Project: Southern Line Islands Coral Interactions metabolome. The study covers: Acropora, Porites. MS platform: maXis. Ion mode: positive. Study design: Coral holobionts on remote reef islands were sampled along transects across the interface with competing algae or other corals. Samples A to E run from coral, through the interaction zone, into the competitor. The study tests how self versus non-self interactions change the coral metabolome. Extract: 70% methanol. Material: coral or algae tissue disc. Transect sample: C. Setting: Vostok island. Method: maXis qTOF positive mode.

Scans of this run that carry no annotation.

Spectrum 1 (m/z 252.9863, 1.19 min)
strong (>30%): 91.061 134.954 145.952 165.180 183.932 184.946 198.951 214.924 216.962 232.091 234.975 236.976 252.985
medium (5-30%): 156.956

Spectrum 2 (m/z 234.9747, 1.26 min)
strong (>30%): 123.094 128.982 133.044 135.039 138.984 145.111 168.942 180.937 198.902 198.947 199.959 202.158 216.965 234.977

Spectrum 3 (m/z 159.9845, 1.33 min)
strong (>30%): 78.067 99.970 103.014 106.998 115.065 116.977 117.085 125.109 142.999 143.090 144.096 155.955 156.017 158.135

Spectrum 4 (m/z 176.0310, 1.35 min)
strong (>30%): 114.110 136.996 138.964 140.967 143.934 156.978
medium (5-30%): 101.970 111.969 120.964 122.960 132.100 134.998 157.977 168.936

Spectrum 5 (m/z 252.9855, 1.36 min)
strong (>30%): 198.953 200.948 216.959 234.972
medium (5-30%): 109.110 120.965 156.976 181.953 183.107 198.975 201.940 202.999 217.964 235.971

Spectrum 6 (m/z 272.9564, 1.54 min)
strong (>30%): 119.101 136.933 144.103 187.098 194.034 199.953 207.955 215.073 216.969 232.932 242.944 269.946 271.213 271.298

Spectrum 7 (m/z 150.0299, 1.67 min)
strong (>30%): 116.947 117.952 128.979 134.952
medium (5-30%): 116.999 135.123
weak (<5%): 127.854

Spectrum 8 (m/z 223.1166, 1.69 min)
strong (>30%): 101.958 114.969 128.050 134.960 138.974 141.951 143.973 156.991 157.148 166.981 168.923 182.144 182.994 200.018

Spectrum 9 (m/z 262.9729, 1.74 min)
strong (>30%): 136.982 153.965 155.942 165.045 226.947 241.940 242.907 244.965
medium (5-30%): 119.971 155.205 161.006 198.944 228.938 246.991

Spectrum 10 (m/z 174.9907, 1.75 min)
strong (>30%): 106.093 111.136 116.986 118.929 119.908 136.959 138.965 140.974 156.980 164.994
medium (5-30%): 61.909 100.086 122.961 134.947

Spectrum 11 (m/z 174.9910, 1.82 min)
strong (>30%): 64.939 90.913 115.978 116.990 120.964 122.961 126.978 134.956 138.967 140.978 150.969 152.976 156.979 174.988

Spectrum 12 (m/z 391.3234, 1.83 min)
strong (>30%): 105.044 149.038 173.030 182.001 195.923 207.020 243.950 250.942 251.936 272.857 303.217 354.926 359.312 389.321
